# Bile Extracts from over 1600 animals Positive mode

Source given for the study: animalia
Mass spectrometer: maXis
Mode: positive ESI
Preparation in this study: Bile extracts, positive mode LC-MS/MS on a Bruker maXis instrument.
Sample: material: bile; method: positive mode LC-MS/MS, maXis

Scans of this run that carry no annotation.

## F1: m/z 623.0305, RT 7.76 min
#mass/charge,int
184.0766,98
245.9377,52
248.9825,52
274.9324,50
287.9472,52
289.9429,96
290.9268,58
292.9176,48
331.9524,150
333.9449,64
349.9652,65
351.9541,117
393.9681,212
413.9758,166
415.9718,92
455.9881,191
457.9830,79
475.9912,271
477.9881,365
478.9854,57
540.0060,1000
541.0134,107
557.9433,51
558.0157,311
559.0237,67
621.3591,51
621.4153,134
623.0356,876

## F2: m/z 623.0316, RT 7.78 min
#mass/charge,int
125.9955,101
248.9810,64
269.9429,53
287.9459,80
289.9435,125
329.9519,79
331.9535,116
333.9479,64
351.9585,105
352.9444,66
373.9594,72
393.9653,276
395.9726,133
413.9712,224
415.9724,197
455.9877,236
457.9866,120
475.9911,273
477.9920,379
478.9764,61
540.0054,1000
541.0098,99
558.0173,367
559.0190,76
620.4200,65
621.3463,54
621.4301,82
623.0350,964

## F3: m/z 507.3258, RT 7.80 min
#mass/charge,int
108.0905,42
169.0363,69
169.0574,56
179.0780,50
184.0486,50
184.0778,89
197.0624,45
225.1172,52
251.1173,45
285.2469,60
350.3469,40
385.2180,39
469.3254,39
505.3256,113
507.3230,1000

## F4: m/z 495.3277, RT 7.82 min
#mass/charge,int
101.0666,32
114.0947,28
121.0665,34
121.1060,49
137.1366,36
181.0932,30
183.0649,191
184.0756,147
203.1423,44
227.0938,30
239.0944,32
285.2585,28
313.2738,180
337.2615,32
367.3209,31
493.2336,30
493.2890,38
493.3429,92
495.3289,1000

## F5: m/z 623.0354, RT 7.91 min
#mass/charge,int
184.0710,61
269.9415,70
287.9483,58
289.9185,57
289.9417,67
290.9250,77
291.9325,74
329.9619,77
331.9581,153
333.9489,54
351.9657,100
393.9695,247
413.9770,169
415.9727,146
416.9699,66
455.9618,95
455.9926,207
457.9888,87
475.9946,290
477.9856,420
540.0093,1000
541.0078,158
557.8962,63
557.9261,58
558.0164,395
620.4197,110
621.3896,111
623.0366,867

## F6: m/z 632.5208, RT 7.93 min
#mass/charge,int
97.0801,32
97.1101,37
134.0739,24
167.0827,22
171.1252,31
183.0895,35
184.0730,111
189.1569,25
193.1102,24
198.1096,26
201.1665,25
203.1056,23
256.1849,22
270.0997,26
293.1291,29
311.2688,33
313.2601,32
319.1442,24
320.1558,32
321.1422,27
335.1396,22
614.4470,24
624.2819,22
629.3965,25
629.4430,36
630.4037,86
630.4595,27
632.5233,1000

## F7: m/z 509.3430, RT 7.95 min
#mass/charge,int
96.0886,30
111.0900,32
115.0901,23
126.0963,40
149.1278,53
184.0452,26
197.0810,185
198.0319,29
201.1663,25
203.0976,24
207.0750,28
253.1008,33
256.2710,44
258.2401,24
283.2587,38
313.2799,112
507.3465,34
507.3860,37
509.3409,1000

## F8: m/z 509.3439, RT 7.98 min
#mass/charge,int
123.1249,64
140.0701,72
143.0762,56
184.0742,201
195.0979,73
197.0803,81
199.0212,53
228.2330,56
239.0794,53
253.1023,67
256.2533,111
274.2853,57
311.2993,56
313.2747,87
444.3410,84
478.3027,62
506.3799,59
507.2068,56
507.3659,606
509.3433,1000

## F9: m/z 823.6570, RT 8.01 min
#mass/charge,int
184.0768,1000
185.0784,70
186.0861,33
203.0939,21
422.2305,23
423.3222,282
424.3280,56
437.1961,30
441.3338,120
442.3290,31
464.3464,26
820.5232,25
821.4899,23

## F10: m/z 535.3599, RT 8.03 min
#mass/charge,int
128.0648,24
159.1214,24
161.1202,27
175.1383,23
184.8940,26
194.2069,24
195.1089,36
197.0809,164
239.2370,25
266.1455,27
284.9796,27
290.2223,33
329.2442,26
339.2873,72
449.3211,24
532.3779,24
533.3882,41
535.3608,1000

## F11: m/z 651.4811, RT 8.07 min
#mass/charge,int
113.0532,34
135.0870,34
140.0702,33
168.0636,43
175.1202,35
175.1546,51
181.0963,65
184.0657,39
217.1838,35
279.1761,36
281.1336,45
284.2318,35
313.2804,89
317.1393,43
338.1743,36
339.2130,155
349.2101,33
355.2589,36
369.1621,33
395.2415,158
396.1223,37
582.4080,38
648.3787,45
648.4515,143
648.5084,181
649.4073,179
649.4651,334
651.4824,1000

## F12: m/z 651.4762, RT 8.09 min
#mass/charge,int
109.1064,51
123.0859,33
137.1011,38
152.0735,36
156.1089,42
170.1102,37
184.0773,95
185.0808,35
301.1876,33
313.2783,47
337.1524,53
339.1819,43
339.2157,58
340.2124,38
356.2723,31
372.2205,32
395.2365,58
398.1934,33
507.3727,49
555.3723,37
615.3930,34
622.4471,32
648.3548,57
648.4037,79
648.5095,193
649.3771,81
649.4466,342
651.4781,1000

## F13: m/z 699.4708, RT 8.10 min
#mass/charge,int
115.0708,68
146.9845,100
147.1217,64
175.1370,67
184.0380,72
184.0756,1000
226.9524,76
234.1421,104
247.1108,66
257.1760,73
277.1894,77
285.2454,93
292.2271,67
367.1805,64
387.1697,99
389.1628,68
391.2083,83
445.2191,103
514.4522,153
515.4152,89
611.4175,64
633.1494,73
638.4633,123
641.4210,132
696.4471,113
697.3057,115
697.4365,208
697.4921,197

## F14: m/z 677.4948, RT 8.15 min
#mass/charge,int
184.0766,1000
185.0773,59
200.9545,30
313.2779,22
339.2108,29
363.2020,21
674.4509,24
675.3576,32
675.4733,233
677.4937,163

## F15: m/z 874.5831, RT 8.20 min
#mass/charge,int
114.0704,35
126.0253,33
184.0759,617
185.0806,40
201.1694,78
202.1442,38
215.1888,84
226.9571,58
302.1578,60
321.2469,47
339.2137,36
339.2709,188
340.2686,36
357.2716,64
447.2821,37
464.1934,106
464.2848,1000
465.2727,275
466.2306,33
466.2735,61
483.3083,40
509.3310,34
696.5220,45
696.5722,51
820.5754,60
838.5764,40
871.5253,37
872.5389,65

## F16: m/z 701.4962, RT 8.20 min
#mass/charge,int
112.0982,29
125.0052,79
146.9803,33
151.0696,37
184.0747,1000
185.0816,48
194.0655,29
195.1296,27
226.9475,33
291.0885,28
327.2411,36
335.1194,32
357.2802,51
363.2091,71
364.1806,31
389.3023,31
391.1957,36
393.2199,28
397.2121,29
419.2407,29
445.2662,44
515.4595,32
639.4318,30
698.4332,32
698.4664,43
698.5124,30
699.4790,200
701.4882,493

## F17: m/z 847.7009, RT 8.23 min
#mass/charge,int
184.0745,354
185.0843,29
435.3429,1000
436.3476,282
437.1808,40
437.3422,39
661.4767,24
789.5607,26
811.5461,123
812.5559,44
843.5217,23
845.4681,26
845.5430,37

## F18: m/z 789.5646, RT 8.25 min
#mass/charge,int
184.0759,506
185.0793,34
397.2752,35
398.2743,13
415.2778,61
416.2839,17
433.2295,10
433.2887,14
787.5062,14
787.5456,12
789.5621,1000

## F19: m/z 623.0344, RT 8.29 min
#mass/charge,int
274.9341,53
277.1823,80
287.9454,62
289.9364,92
331.9603,135
333.9435,91
351.9556,110
352.9556,46
353.9534,65
371.9790,45
373.9572,55
393.9670,208
395.9514,48
411.9805,55
413.9742,150
415.9676,166
455.9808,121
457.9851,84
475.9949,161
477.9918,345
478.9912,60
539.8655,72
540.0062,1000
541.0062,142
558.0089,305
620.4424,58
621.4438,112
623.0332,921

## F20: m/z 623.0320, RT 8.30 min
#mass/charge,int
125.9962,62
269.9364,94
277.1826,90
289.9512,103
290.9301,79
329.9604,83
331.9525,101
333.9419,95
351.9618,122
373.9669,64
393.9728,244
395.9670,68
411.9812,71
413.9763,274
415.9716,258
455.9812,178
457.9892,90
475.9979,302
477.9901,360
540.0037,1000
541.0135,131
558.0209,306
619.4544,97
620.4197,77
620.4670,80
621.4205,90
621.4580,125
623.0229,684

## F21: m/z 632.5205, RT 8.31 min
#mass/charge,int
137.1003,25
141.1008,23
158.9684,54
161.1318,30
171.1202,22
184.0766,56
190.0157,21
199.1500,24
208.1151,26
226.9573,86
233.1159,23
267.1731,22
273.1908,20
273.2483,22
276.2402,21
313.2161,44
313.2665,30
339.2776,21
355.2776,22
373.1983,22
614.5103,156
615.5103,88
629.4211,31
629.4662,29
630.3625,36
630.4516,89
630.5049,164
632.5208,1000

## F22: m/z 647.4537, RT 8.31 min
#mass/charge,int
117.0778,81
144.0999,55
155.0946,102
196.0805,67
197.0887,52
226.1501,63
239.2390,57
243.1546,55
245.1185,63
261.1511,58
267.0857,70
307.1190,61
313.2712,160
319.2289,55
329.1544,59
335.1840,234
336.1324,57
349.0535,57
349.1933,60
357.2718,115
363.2126,68
435.3125,52
644.3830,60
644.4939,59
644.5460,64
645.4390,383
645.4783,362
647.4567,1000

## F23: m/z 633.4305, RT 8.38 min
#mass/charge,int
107.0892,36
145.0646,26
147.1254,32
158.9662,38
184.0818,79
189.1677,26
191.0755,32
200.1140,29
221.1982,27
226.9484,81
285.2495,29
312.0393,27
339.2972,27
349.1980,281
350.1413,28
350.2013,69
405.2185,128
429.3433,27
503.3210,49
508.4674,26
517.3068,27
614.4749,41
614.5298,26
630.4460,57
630.4979,53
630.5580,29
631.4328,97
633.4366,1000

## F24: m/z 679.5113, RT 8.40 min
#mass/charge,int
105.0770,60
156.0846,53
175.1103,47
184.0738,1000
185.0816,85
200.9509,133
235.0882,54
270.9748,60
307.2271,54
313.2831,69
339.2779,49
357.2443,71
367.2331,86
369.3417,52
397.1997,66
423.2755,143
507.3564,47
609.4480,67
621.4665,50
643.4615,49
645.4640,59
646.4353,54
647.4877,57
676.4753,139
676.5286,89
677.3817,99
677.4949,390
679.5046,931

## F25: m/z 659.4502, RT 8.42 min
#mass/charge,int
95.0958,24
123.0478,25
165.0668,26
185.1109,25
200.9507,25
218.9200,24
235.1774,24
292.1985,36
305.2205,28
313.2635,39
335.0688,32
335.1060,34
345.1717,26
349.1960,313
350.1345,32
350.2051,61
351.2133,30
373.1901,26
382.1811,24
401.2042,26
405.2260,136
406.2269,43
451.2846,47
543.3766,24
641.4387,25
656.4606,83
657.4553,146
659.4460,1000

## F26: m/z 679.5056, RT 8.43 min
#mass/charge,int
112.0921,88
119.0837,45
184.0757,1000
185.0767,196
200.9512,146
215.1502,84
216.9187,51
223.0719,49
226.9451,44
231.1104,52
293.2038,52
307.1206,49
307.1809,42
336.9158,45
349.1910,46
357.2732,47
363.2055,43
365.1395,41
367.2181,75
369.3624,41
424.2726,46
643.4446,61
645.4554,62
676.4167,69
676.4614,59
676.5192,99
677.4651,265
679.5058,460

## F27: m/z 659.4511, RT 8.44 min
#mass/charge,int
133.1052,49
144.0905,50
145.1043,57
176.9914,44
181.1115,44
184.8869,70
190.9301,43
229.1466,56
252.8834,45
319.1813,41
327.2888,40
335.1136,43
335.1409,40
335.2109,49
349.1969,446
350.2040,82
357.2196,46
374.2337,43
385.1609,41
403.2130,39
405.2148,135
419.2581,40
641.4405,46
643.4540,47
656.4593,82
657.3976,128
657.4499,121
659.4469,1000

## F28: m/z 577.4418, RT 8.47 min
#mass/charge,int
95.0953,48
107.0929,37
121.1067,27
123.1208,30
143.0888,33
185.1309,34
215.1824,53
229.1888,32
237.1466,28
261.1927,26
265.1717,50
272.2417,44
273.1992,26
284.2929,58
285.2466,81
290.2461,46
293.1973,55
321.2075,39
349.2278,47
350.2395,31
383.2842,30
430.3940,36
526.4968,28
556.5273,48
574.3914,50
575.2764,44
575.4246,295
577.4382,1000

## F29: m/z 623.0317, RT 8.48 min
#mass/charge,int
181.1621,63
204.9767,66
234.1946,65
289.9431,62
290.2485,148
311.9381,81
331.9464,222
351.9568,94
393.9519,149
393.9800,179
397.2343,68
411.9782,71
413.9809,176
415.9751,145
455.9848,91
457.9790,95
475.9919,136
477.9824,245
478.9856,54
540.0068,1000
540.9677,84
541.0165,136
558.0173,319
559.0288,62
619.4551,76
620.4290,77
621.4718,389
623.0342,986

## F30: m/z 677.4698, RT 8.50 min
#mass/charge,int
107.0930,64
116.8837,53
145.1083,70
184.0339,92
184.0757,1000
184.1120,53
185.0766,106
221.1813,70
276.2258,106
292.1627,57
308.2327,60
335.1789,60
337.1910,74
339.1989,56
347.2059,58
349.2257,122
351.2159,76
364.2429,60
365.2335,112
381.2024,57
417.1967,53
423.2957,75
607.4534,67
614.5257,87
643.4405,54
674.4902,232
675.3896,180
675.4736,533

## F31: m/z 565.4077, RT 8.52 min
#mass/charge,int
109.1080,81
114.0712,32
135.0602,35
137.0461,39
163.1098,39
171.1752,34
189.1615,53
191.1143,35
214.1196,39
226.9499,99
229.1887,37
253.0888,32
253.1448,256
254.1492,93
271.1985,34
307.2618,32
309.1643,57
311.2896,36
313.2729,114
331.2655,35
333.2537,33
351.2610,32
449.3901,32
545.3732,44
563.3496,44
563.3928,87
563.4326,98
565.4040,1000

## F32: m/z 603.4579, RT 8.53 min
#mass/charge,int
108.0947,27
135.0002,25
147.0827,27
160.1218,25
169.0990,37
184.8978,53
203.1810,26
206.1443,33
206.1711,26
231.1615,25
241.1833,26
255.2113,34
260.2413,51
272.2447,43
273.2103,26
289.1351,27
290.2533,29
293.2108,98
294.2125,27
302.2227,31
311.2578,102
319.1698,26
349.2098,31
349.2520,30
600.4047,41
600.4510,52
601.4368,264
603.4600,1000

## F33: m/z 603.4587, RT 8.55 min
#mass/charge,int
98.0539,21
107.0922,44
131.0879,23
145.1033,32
175.1078,28
189.1363,29
261.1812,26
272.2437,22
287.2343,21
291.1774,26
293.1776,21
293.2112,100
294.2133,26
311.2544,48
313.2725,26
319.1845,31
324.2018,28
327.2491,35
345.1648,22
349.2316,75
350.2168,34
475.2927,23
600.3993,31
600.4375,31
601.3408,33
601.3856,126
601.4370,310
603.4573,1000

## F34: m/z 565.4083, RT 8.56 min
#mass/charge,int
101.0954,53
134.1091,56
155.0744,75
157.0924,53
158.9624,171
175.1501,83
178.1634,62
184.0746,55
189.1676,55
199.1056,58
226.9481,174
233.1637,68
233.2313,115
253.0850,62
253.1446,228
267.2698,77
279.1862,53
283.2639,65
309.1662,107
313.2738,139
317.2886,51
327.2953,51
489.4092,55
545.4528,74
563.3420,112
563.3857,113
563.4191,125
565.4078,1000

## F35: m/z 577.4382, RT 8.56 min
#mass/charge,int
159.1206,99
184.0702,71
184.8954,71
212.0524,72
249.1679,61
266.1921,110
267.1179,55
272.2390,113
273.2176,151
274.2215,102
285.2421,99
291.1680,119
291.1952,151
291.2606,77
294.1722,55
319.1656,66
319.1881,102
320.2013,57
321.2166,87
339.2888,56
347.2213,114
441.3734,58
574.4332,68
575.2475,93
575.2900,103
575.3467,179
575.4174,1000
577.4326,737

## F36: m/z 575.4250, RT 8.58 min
#mass/charge,int
108.0739,39
135.0059,45
143.0922,48
163.1118,44
171.1158,49
184.9010,35
185.1398,43
200.9490,47
203.1888,56
206.1151,49
207.1174,43
209.1110,43
211.1521,48
255.1950,48
263.1506,36
272.2348,36
273.2205,48
290.2414,40
291.1923,248
292.1874,47
293.2130,89
307.1699,42
321.2055,158
347.2202,81
349.2125,43
349.2442,78
573.4254,108
575.4283,1000

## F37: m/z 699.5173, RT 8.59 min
#mass/charge,int
179.0845,22
184.0531,50
184.0775,73
191.1091,25
215.1467,22
226.9104,22
226.9527,97
313.1477,22
325.2155,44
332.2457,22
339.2651,30
371.2259,27
372.2237,26
389.2265,43
397.2451,53
413.2355,33
415.2809,49
417.1459,25
471.2564,24
471.2942,25
472.3291,52
631.5242,27
633.4500,25
695.4933,38
696.4796,131
697.4702,214
697.6010,27
699.5169,1000

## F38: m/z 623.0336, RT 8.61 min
#mass/charge,int
148.1153,95
274.9304,64
289.9457,122
290.2455,210
292.9313,69
331.9486,167
332.9278,65
349.9655,74
351.9625,179
352.9543,69
353.9455,95
391.9808,73
393.9362,94
393.9732,243
413.9706,152
415.9513,94
415.9684,111
455.9797,232
475.9874,237
477.9854,437
540.0050,924
541.0107,126
558.0170,399
619.4503,118
620.4295,105
620.4753,126
621.4633,274
623.0333,1000

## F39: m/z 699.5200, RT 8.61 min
#mass/charge,int
149.0950,36
158.9659,42
184.0780,118
226.9559,83
264.2698,150
335.1185,33
339.2873,37
362.9385,33
364.1749,32
379.1740,34
387.2231,56
388.1960,40
397.2444,33
414.2278,48
415.2409,66
471.2839,39
471.3207,46
563.3705,39
630.5052,40
631.4506,34
632.5138,33
638.4443,37
695.4944,35
696.4440,77
696.5179,186
697.4090,85
697.5104,225
699.5170,1000

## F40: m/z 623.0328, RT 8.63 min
#mass/charge,int
248.9879,64
284.2818,80
289.9405,66
290.2494,139
290.9308,66
331.9514,147
351.9600,81
353.9551,58
371.2151,65
393.9695,209
394.9724,61
395.9746,77
411.9875,59
413.9742,88
415.9718,192
455.9832,221
457.9629,66
475.9943,237
477.9854,395
478.9808,69
540.0093,990
541.0120,127
558.0085,330
619.4596,84
620.4640,133
621.3880,76
621.4482,195
623.0313,1000

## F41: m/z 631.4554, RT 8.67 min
#mass/charge,int
109.1073,77
123.0496,56
137.0626,57
185.0809,59
189.0576,62
191.1587,65
199.1042,62
215.1506,55
226.9384,87
226.9631,76
237.1594,68
298.1784,73
313.2648,84
319.1833,359
320.1913,101
323.2081,69
331.2266,60
333.2449,84
355.2632,57
375.2161,230
463.3751,114
583.3851,70
600.4950,115
628.4625,354
629.3499,138
629.4669,793
629.5673,68
631.4542,1000

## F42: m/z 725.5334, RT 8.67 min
#mass/charge,int
121.0572,41
135.1085,46
160.9549,50
184.0725,119
193.1511,60
216.9217,78
314.2844,46
319.1983,44
333.2437,53
385.2135,48
397.2276,55
399.2459,41
445.2506,52
471.3035,143
477.3093,53
604.5583,48
656.4225,49
660.4818,51
660.5253,48
666.4805,47
685.4311,48
687.4985,45
721.5797,51
722.4660,66
722.5442,69
723.4399,86
723.5162,217
725.5340,1000

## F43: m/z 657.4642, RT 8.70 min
#mass/charge,int
153.0623,66
158.9442,70
189.0822,78
203.1805,70
215.1562,64
231.1864,64
261.0989,78
277.1793,162
291.2219,67
295.1970,63
313.2726,201
319.1900,202
339.2880,139
349.1988,1000
351.1939,109
373.1968,103
375.2119,129
377.2239,63
405.2245,316
519.3975,78
557.4367,81
589.4332,80
639.5610,64
654.4859,194
655.3440,87
655.4362,312
655.5172,142
657.4709,915

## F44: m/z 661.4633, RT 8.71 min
#mass/charge,int
111.0352,8
137.0656,9
276.2186,10
278.1832,7
313.2609,11
313.2833,15
320.8616,8
335.1223,7
339.2980,9
349.0658,7
349.1279,17
349.1971,293
350.2026,68
351.2048,11
381.0974,8
381.2088,8
395.2649,7
405.2242,104
406.2043,15
406.2328,26
407.2288,8
603.4460,8
658.4426,14
658.4677,15
658.5440,17
659.3992,15
659.4799,46
661.4634,1000

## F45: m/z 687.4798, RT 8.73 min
#mass/charge,int
121.1048,34
184.0741,120
241.2042,18
249.1633,22
251.1029,19
290.2487,23
299.2555,26
317.2265,20
344.0915,29
349.1977,205
350.2052,35
352.1755,20
369.3611,23
377.2284,35
405.2134,56
419.2361,18
433.2606,23
451.2939,21
457.3334,19
617.4822,21
619.4523,22
667.5190,18
684.5083,27
684.5486,34
685.4439,103
685.4888,81
685.5388,24
687.4805,1000

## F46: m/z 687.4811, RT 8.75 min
#mass/charge,int
95.0937,9
97.1101,12
184.0819,33
191.1436,11
199.0905,11
216.9253,14
313.2757,15
339.2856,17
340.2953,14
349.0939,13
349.1978,238
350.1989,72
351.2115,11
405.2188,87
406.2119,15
407.2128,11
429.2570,15
434.2561,13
507.3408,11
619.4209,11
621.3863,12
649.4308,10
684.4652,19
685.3105,11
685.4744,28
685.5295,21
685.5837,15
687.4789,1000

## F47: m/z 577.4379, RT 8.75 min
#mass/charge,int
99.0866,62
111.0400,69
145.1068,69
147.1176,63
151.1116,47
179.1438,49
221.2058,52
249.1421,49
265.1779,142
285.2722,57
293.1850,77
293.2200,122
313.2680,74
321.1860,52
322.1671,54
323.1778,53
349.2320,110
575.4342,219
577.4448,1000

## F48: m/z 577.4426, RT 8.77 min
#mass/charge,int
105.0766,45
111.1225,51
123.0886,51
145.1067,65
159.0653,43
159.1290,46
184.8908,46
194.1897,54
237.1084,89
250.2079,51
265.1792,132
285.2484,66
293.2051,110
295.2639,51
313.2593,114
321.1958,70
363.1634,55
519.4879,53
574.2717,58
575.2905,45
575.3405,53
575.4022,98
575.4331,133
577.4377,1000

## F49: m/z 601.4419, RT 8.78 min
#mass/charge,int
108.1020,41
121.0760,52
149.1293,60
190.9290,41
192.1128,41
200.9522,97
226.9582,88
278.1996,43
285.2235,63
289.1743,157
291.2059,70
293.1946,93
311.2633,103
313.2708,80
317.1844,75
317.2111,80
319.2277,41
321.2045,92
321.2427,66
325.2310,42
345.2122,130
349.1797,41
349.2423,58
364.2831,42
373.2352,45
599.4041,73
599.5327,49
601.4454,1000

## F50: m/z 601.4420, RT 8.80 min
#mass/charge,int
107.0880,49
135.1247,49
158.9471,62
158.9668,75
184.8920,110
200.9534,59
207.1045,58
223.1112,46
226.9544,108
265.1869,82
289.1823,120
290.1797,55
291.1985,65
293.2096,78
299.2139,54
313.2904,80
319.2209,115
321.1870,82
321.2413,74
333.2227,44
339.3020,58
349.2310,101
353.2601,47
373.2365,53
463.3627,50
531.4152,56
599.4401,100
601.4412,1000

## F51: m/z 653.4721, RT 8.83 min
#mass/charge,int
121.1090,60
145.1050,57
158.9727,78
171.1178,62
173.1362,105
184.0751,64
193.0850,64
201.1715,58
226.9535,96
252.8785,94
272.2334,190
273.1481,60
273.1911,62
273.2186,69
290.2547,126
339.2888,86
341.2028,87
361.2458,62
371.1838,66
371.2123,145
375.2639,60
397.2376,190
650.3961,58
650.4365,131
650.4994,147
651.4771,407
651.5140,463
653.4789,1000
